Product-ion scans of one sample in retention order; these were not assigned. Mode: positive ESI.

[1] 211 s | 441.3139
idx,Ion m/z,RelativeIntensity
1,185.1647,1000
2,213.1617,634
3,116.0686,274
4,229.1507,274
5,186.1689,241
6,341.8582,235
7,151.1567,226
8,338.8878,217
9,407.8284,214
10,407.3824,205
11,160.9836,196
12,394.8671,196
13,199.1733,193
14,351.8580,190
15,194.1360,188
16,175.0368,185
17,363.1881,179
18,130.0646,173
19,337.9030,170
20,385.2962,170
21,397.8419,170
22,230.1556,167
23,295.1555,167
24,331.8793,164
25,358.3722,161
26,405.1160,158
27,403.9432,155
28,385.8530,152

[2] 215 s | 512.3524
idx,Ion m/z,RelativeIntensity
1,171.1140,1000
2,284.1966,616
3,239.1763,304
4,143.1179,273
5,199.1802,239
6,229.1507,232
7,172.1135,139
8,395.4856,130
9,116.0708,124
10,285.1990,111
11,375.3373,82
12,245.1114,75
13,279.0451,75
14,298.2131,75
15,479.2574,74
16,173.1121,73
17,65.9739,72
18,230.1555,70
19,242.1914,70
20,112.1105,69
21,201.1893,69
22,159.0903,68
23,351.9736,68
24,385.2257,68
25,454.9448,67
26,171.0523,63
27,426.5130,63
28,203.0652,62

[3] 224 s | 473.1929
idx,Ion m/z,RelativeIntensity
1,413.2668,1000
2,343.8698,740
3,294.0007,692
4,372.8389,673
5,362.2438,644
6,385.0965,635
7,448.3255,635
8,444.3774,596
9,370.8816,587
10,420.3412,587
11,452.8572,587
12,352.8512,567
13,149.0474,558
14,343.1284,558
15,414.2847,548
16,418.8655,548
17,430.8044,548
18,433.8889,548
19,133.0478,538
20,249.1942,538
21,399.8373,529
22,291.8820,519
23,413.4537,519
24,414.1621,519
25,424.8292,519
26,407.3698,510
27,378.8499,500
28,453.8542,490

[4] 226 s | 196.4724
idx,Ion m/z,RelativeIntensity
1,158.9701,1000
2,176.9807,454
3,140.9613,293
4,162.9372,238
5,173.9298,226
6,120.0273,204
7,138.9564,204
8,142.9875,201
9,141.9921,198
10,188.0285,186
11,171.9695,177
12,125.9373,174
13,152.9516,174
14,168.9580,171
15,141.0097,168
16,154.9331,165
17,162.9717,165
18,170.9558,165
19,97.9898,162
20,156.9661,162
21,168.9761,162
22,179.0349,162
23,105.0664,159
24,107.0483,159
25,116.9313,156
26,101.9530,152
27,114.0128,152
28,159.9928,152

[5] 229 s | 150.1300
idx,Ion m/z,RelativeIntensity
1,135.1046,1000
2,134.0967,649
3,150.1282,295
4,120.0828,281
5,107.0762,114
6,121.0879,113
7,134.9497,99
8,116.9707,84
9,136.1044,75
10,121.9362,70
11,97.9712,69
12,118.0494,69
13,116.9332,67
14,122.0967,64
15,106.0665,61
16,122.0593,58
17,116.0470,53
18,119.0787,45
19,132.0809,44
20,137.1071,43
21,134.9970,40

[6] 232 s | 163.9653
idx,Ion m/z,RelativeIntensity
1,133.9814,1000
2,124.9744,376
3,116.9664,271
4,115.9677,239
5,97.9574,210
6,142.9832,210
7,97.9929,198
8,124.9500,198
9,101.9626,194
10,135.1196,194
11,152.9481,191
12,91.0536,182
13,131.0765,178
14,136.1023,178
15,163.9642,178
16,127.9398,172
17,143.9865,172
18,100.9923,162
19,103.9192,162
20,144.9817,162
21,130.0078,159
22,155.9780,159
23,152.9924,156
24,141.0027,146
25,135.9723,137
26,134.0812,127
27,139.0012,127
28,104.0085,121

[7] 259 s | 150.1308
idx,Ion m/z,RelativeIntensity
1,135.1053,1000
2,134.0962,599
3,120.0824,362
4,136.1085,302
5,107.0773,131
6,146.9775,82
7,106.0604,75
8,118.0615,72
9,133.0893,70
10,48.9804,68
11,93.0759,62
12,136.9744,59
13,150.1281,59
14,117.0741,57
15,132.0742,56
16,94.0750,53
17,136.9534,52
18,105.0585,50
19,108.0826,46
20,116.9321,44
21,134.9440,44
22,121.0961,40

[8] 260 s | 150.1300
idx,Ion m/z,RelativeIntensity
1,135.1047,1000
2,134.0977,287
3,150.1271,219
4,136.1073,198
5,120.0823,187
6,94.0641,84
7,118.0688,66
8,119.0697,60
9,93.0700,53
10,107.0752,52
11,121.0884,51
12,122.0219,51
13,91.0517,50
14,116.9341,49
15,105.0604,47
16,122.0956,46
17,133.0961,46
18,106.0643,45
19,104.0470,43

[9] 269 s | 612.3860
idx,Ion m/z,RelativeIntensity
1,610.3596,1000
2,104.1120,935
3,609.4133,828
4,510.1142,785
5,466.1815,731
6,451.0563,721
7,538.2568,678
8,489.8103,656
9,570.3065,656
10,155.1142,645
11,563.6013,645
12,207.0951,613
13,355.1880,613
14,292.9031,581
15,396.1175,570
16,498.9034,570
17,132.1015,559
18,464.4385,559
19,111.0426,516
20,456.2616,516
21,260.1861,505
22,594.3637,505
23,431.8520,484
24,350.2022,473
25,599.3299,473
26,508.9642,430
27,433.3712,419
28,452.1940,419

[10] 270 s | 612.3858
idx,Ion m/z,RelativeIntensity
1,104.1088,1000
2,492.3021,593
3,502.4749,568
4,400.2158,551
5,587.7471,542
6,184.0710,525
7,574.1913,500
8,132.1018,492
9,135.0803,492
10,476.7989,492
11,556.2408,483
12,380.8594,475
13,413.4216,475
14,552.8151,466
15,205.1208,458
16,486.4599,458
17,187.1456,449
18,438.7947,449
19,449.4601,449
20,594.3632,449
21,476.9901,432
22,548.7983,424
23,284.0742,407
24,610.3519,407
25,265.1500,398
26,518.8172,398
27,609.3545,398
28,484.8240,390

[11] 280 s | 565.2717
idx,Ion m/z,RelativeIntensity
1,351.2195,1000
2,521.3228,827
3,388.9103,735
4,309.0428,684
5,306.2119,653
6,132.1045,602
7,352.2106,582
8,360.3680,582
9,427.1340,571
10,431.1784,571
11,377.2252,562
12,271.1432,531
13,518.2057,521
14,249.1913,500
15,322.8665,490
16,386.8486,490
17,446.4907,490
18,230.0427,449
19,277.1800,449
20,348.8518,449
21,390.8554,449
22,132.9906,439
23,210.0873,439
24,358.1198,439
25,179.1071,418
26,364.2090,408
27,522.3411,408
28,137.0583,388

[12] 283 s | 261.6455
idx,Ion m/z,RelativeIntensity
1,244.1328,1000
2,166.0657,943
3,229.1410,813
4,107.0876,789
5,253.1387,748
6,243.1711,667
7,138.0432,610
8,147.1185,602
9,209.0588,585
10,169.0980,561
11,204.1141,561
12,232.0847,561
13,235.1295,561
14,131.0651,553
15,257.0785,553
16,131.0173,545
17,146.1198,545
18,207.0980,537
19,232.1089,537
20,240.9603,537
21,197.1339,521

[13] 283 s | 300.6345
idx,Ion m/z,RelativeIntensity
1,244.1315,1000
2,253.1348,718
3,231.1404,335
4,262.1465,273
5,197.0947,242
6,222.1330,201
7,226.1155,197
8,125.0947,190
9,219.1188,170
10,224.1257,164
11,159.1185,159
12,203.0967,157
13,125.0012,153
14,218.9156,153
15,246.1221,153
16,252.7623,151
17,254.1469,151
18,194.0805,147
19,149.1327,139
20,204.1273,139

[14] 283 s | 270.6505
idx,Ion m/z,RelativeIntensity
1,244.1323,1000
2,234.9373,825
3,113.9859,748
4,173.0022,636
5,105.0721,615
6,197.1059,510
7,207.0923,482
8,107.0858,469
9,131.9964,455
10,157.0736,448
11,200.9467,448
12,221.8553,448

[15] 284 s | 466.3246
idx,Ion m/z,RelativeIntensity
1,412.2853,1000
2,337.2534,901
3,319.2429,767
4,209.1325,458
5,413.2850,390
6,227.1423,365
7,158.0832,338
8,338.2588,307
9,199.1507,293
10,227.1790,293
11,225.1625,263
12,213.1660,228
13,370.8805,184
14,295.2449,182
15,215.1821,170
16,161.1346,168
17,189.1255,162
18,414.2925,162
19,159.1153,157
20,320.2468,154
21,105.0702,149
22,241.1593,148
23,241.1920,128
24,229.1594,125
25,255.1765,124
26,197.1325,122
27,211.1429,118
28,147.1168,108

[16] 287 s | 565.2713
idx,Ion m/z,RelativeIntensity
1,277.1784,1000
2,351.2202,723
3,420.8154,569
4,104.1083,554
5,148.9967,546
6,286.9665,531
7,387.1151,508
8,417.7591,485
9,379.8196,469
10,435.9234,454
11,455.6502,454
12,469.0568,446
13,283.1227,438
14,458.8333,438
15,279.1252,431
16,488.0639,431
17,502.9796,431
18,184.0731,408
19,311.1176,408
20,249.1726,400
21,301.2213,385
22,445.1673,377
23,563.3279,377
24,436.8505,369
25,492.0686,369
26,370.1659,362
27,358.1238,354
28,336.9235,346

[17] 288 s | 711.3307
idx,Ion m/z,RelativeIntensity
1,711.3206,1000
2,212.0999,74
3,552.8015,74
4,355.1380,70
5,516.7979,70
6,309.1584,68
7,356.1421,68
8,608.9767,67
9,163.0584,64
10,356.9008,64
11,530.7622,64
12,372.9855,62
13,348.2277,61
14,358.1237,61
15,622.2346,59
16,271.1170,54
17,363.0820,54
18,255.1263,53
19,347.1407,52
20,577.7979,52
21,193.1169,51
22,276.1737,51
23,293.0599,51
24,359.2281,50
25,630.7875,50
26,323.1303,48
27,349.2646,47
28,372.1442,46

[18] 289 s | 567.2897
idx,Ion m/z,RelativeIntensity
1,184.0748,1000
2,104.1074,797
3,267.1535,211
4,548.2953,197
5,504.7843,184
6,376.3632,175
7,397.0413,173
8,492.8413,173
9,564.2776,173
10,265.0368,170
11,105.1136,167
12,396.0466,167
13,438.8367,164
14,458.1855,162
15,550.1282,159
16,406.2345,156
17,161.0973,153
18,348.8593,153
19,459.9081,153
20,258.1127,151
21,427.8624,151
22,366.2211,142
23,203.1870,140
24,284.9035,137
25,487.3122,137
26,185.0799,134
27,129.0679,131
28,336.9818,131

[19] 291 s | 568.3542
idx,Ion m/z,RelativeIntensity
1,568.3508,1000
2,132.1013,375
3,104.1091,355
4,277.1799,352
5,550.3273,316
6,155.0027,237
7,329.0320,217
8,433.8396,217
9,371.0506,214
10,423.8333,214
11,387.0090,204
12,405.2280,201
13,184.0770,197
14,133.1030,191
15,249.0813,181
16,149.0937,161
17,400.9009,161
18,472.3119,158
19,490.3656,155
20,331.2269,151
21,155.0547,148
22,331.0965,148
23,371.2116,148
24,397.3504,148
25,453.2273,148
26,480.2862,148
27,252.1405,145
28,319.0905,145

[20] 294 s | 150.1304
idx,Ion m/z,RelativeIntensity
1,135.1043,1000
2,134.0964,800
3,120.0823,279
4,136.1073,159
5,150.1303,95
6,135.0801,72
7,107.0725,64
8,105.0664,57
9,93.0642,54
10,121.0798,54
11,106.0649,53
12,119.0676,53
13,91.0573,47
14,62.0133,47
15,134.0666,47
16,134.9389,46
17,101.9846,42
18,148.1110,41
19,109.0903,40

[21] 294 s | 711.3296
idx,Ion m/z,RelativeIntensity
1,525.1274,1000
2,526.2910,880
3,609.7614,787
4,363.1418,773
5,455.1272,773
6,349.2215,760
7,353.0678,747
8,540.0491,734
9,603.7171,734
10,169.0537,707
11,547.8142,707
12,555.8975,707
13,329.2444,693
14,417.1522,640
15,543.2449,640
16,566.1878,627
17,620.7596,613
18,633.7335,613
19,709.2872,600
20,387.1180,573
21,633.5732,573
22,105.1133,560
23,636.7883,560
24,322.1190,547
25,557.0665,547
26,709.4032,547
27,708.4282,520
28,258.1928,507

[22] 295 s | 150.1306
idx,Ion m/z,RelativeIntensity
1,135.1040,1000
2,134.0983,315
3,150.1279,259
4,136.1091,256
5,120.0815,201
6,93.0682,74
7,134.9436,74
8,95.0911,66
9,115.0537,57
10,116.9320,57
11,121.0844,55
12,133.0892,53
13,132.0901,51
14,91.0524,49
15,106.0645,48
16,122.0990,45
17,148.1112,45
18,92.0553,40

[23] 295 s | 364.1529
idx,Ion m/z,RelativeIntensity
1,283.1205,1000
2,202.0939,840
3,228.0565,361
4,274.1152,331
5,293.0588,325
6,210.0901,233
7,329.1451,218
8,159.0011,214
9,219.0549,184
10,311.0707,182
11,183.0006,179
12,295.1281,169
13,188.0397,167
14,182.0354,165
15,204.0863,162
16,300.8958,162
17,183.1234,160
18,220.1047,160
19,222.0687,160
20,339.3825,158
21,183.0649,156
22,170.9950,152
23,196.0623,152
24,331.9009,152
25,133.0984,150
26,221.0802,150
27,167.0571,147
28,181.0031,147

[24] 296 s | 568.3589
idx,Ion m/z,RelativeIntensity
1,104.1084,1000
2,132.1023,459
3,550.3451,420
4,277.1467,254
5,566.3377,200
6,551.3609,179
7,502.4571,172
8,104.1242,169
9,225.0353,169
10,277.1832,167
11,523.8110,167
12,246.1064,162
13,543.3571,159
14,464.7775,152
15,309.9705,145
16,458.8499,145
17,308.1162,142
18,330.9263,140
19,227.1540,138
20,464.9535,138
21,133.1114,133
22,249.1755,133
23,107.9688,130
24,388.3452,126
25,430.2325,126
26,450.8578,126
27,334.8587,123
28,486.8068,118

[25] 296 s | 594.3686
idx,Ion m/z,RelativeIntensity
1,592.3491,1000
2,576.3481,347
3,104.1068,335
4,594.3655,326
5,577.3539,240
6,592.5092,211
7,574.3239,178
8,178.1070,149
9,558.3402,147
10,148.0845,145
11,438.8156,138
12,146.9799,134
13,358.8243,134
14,163.0608,126
15,296.0896,124
16,371.2193,122
17,440.2592,122
18,560.3320,120
19,442.0692,116
20,330.8684,114
21,559.3510,114
22,460.8130,112
23,132.0993,109
24,345.1149,109
25,348.2052,107
26,490.2862,107
27,105.1147,105
28,360.8592,103

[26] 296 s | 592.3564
idx,Ion m/z,RelativeIntensity
1,592.3552,1000
2,104.1080,651
3,132.1033,427
4,577.3566,189
5,468.7813,147
6,243.0877,135
7,141.1495,132
8,369.0757,128
9,418.8584,128
10,499.3178,124
11,109.0989,121
12,497.8114,121
13,109.0657,119
14,377.2373,119
15,387.8479,119
16,418.2924,119
17,555.1441,117
18,178.1100,115
19,275.0671,115
20,515.8849,115
21,533.7701,115
22,532.2529,113
23,107.9669,111
24,133.1032,111
25,249.1508,106
26,306.1496,106
27,490.8336,106
28,536.7814,106

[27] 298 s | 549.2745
idx,Ion m/z,RelativeIntensity
1,549.2666,1000
2,547.2332,224
3,439.1542,177
4,459.8276,168
5,460.8567,152
6,378.1967,145
7,271.1239,143
8,185.1395,136
9,501.3613,134
10,317.1035,130
11,440.1766,130
12,259.0887,125
13,334.0441,123
14,329.8923,112
15,411.1636,105
16,542.7553,105
17,464.7785,101
18,487.0888,101
19,104.1061,98
20,338.9323,98
21,415.8174,98
22,444.8487,96
23,458.8466,96
24,140.1488,94
25,315.1538,94
26,385.2070,94
27,470.8737,94
28,284.1083,92

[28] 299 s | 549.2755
idx,Ion m/z,RelativeIntensity
1,549.2706,1000
2,405.4604,203
3,426.8419,174
4,188.0779,171
5,534.3534,168
6,462.8103,158
7,458.8074,155
8,404.8395,150
9,412.8837,150
10,117.9997,137
11,439.1676,137
12,202.0993,134
13,437.1205,134
14,547.2563,134
15,403.2274,132
16,407.8443,132
17,358.1235,118
18,313.1461,113
19,287.1213,111
20,145.0967,108
21,436.7960,108
22,410.8481,103
23,175.0789,100
24,403.1635,100
25,463.1272,97
26,493.1945,97
27,240.1022,95
28,385.9370,95

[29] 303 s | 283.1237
idx,Ion m/z,RelativeIntensity
1,98.9758,1000
2,177.0067,871
3,158.9986,629
4,131.0017,485
5,263.9044,460
6,112.9900,433
7,147.0329,384
8,149.0140,350
9,156.0360,350
10,280.9412,350
11,260.9112,347
12,105.0727,341
13,110.9776,316
14,191.0277,316
15,269.9190,298
16,173.0152,292
17,175.1096,279
18,151.0514,264
19,224.8950,242
20,119.0835,239
21,143.0852,230
22,147.1183,221
23,182.0595,215
24,120.0842,209
25,128.0208,209
26,166.0426,209
27,200.9438,209
28,117.0722,203

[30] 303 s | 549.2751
idx,Ion m/z,RelativeIntensity
1,547.2531,1000
2,439.1626,991
3,358.1248,767
4,275.0732,612
5,387.2125,569
6,234.9006,561
7,184.0359,543
8,250.1912,543
9,342.9738,526
10,436.2097,526
11,490.8327,526
12,247.2222,509
13,334.9170,491
14,267.2899,474
15,181.1182,465
16,349.0673,465
17,366.3465,465
18,107.0855,457
19,312.9664,457
20,411.1627,448
21,528.8378,440
22,547.6240,431
23,147.1174,422
24,391.0717,422
25,433.3381,422
26,474.7934,422
27,157.0461,414
28,132.0832,388

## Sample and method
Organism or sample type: Acropora yongei
Acquired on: maXis
Sample: extract: 70% methanol; material: coral tissue extract; method: C18 UPLC, positive ESI, maXis Q-TOF
Dataset: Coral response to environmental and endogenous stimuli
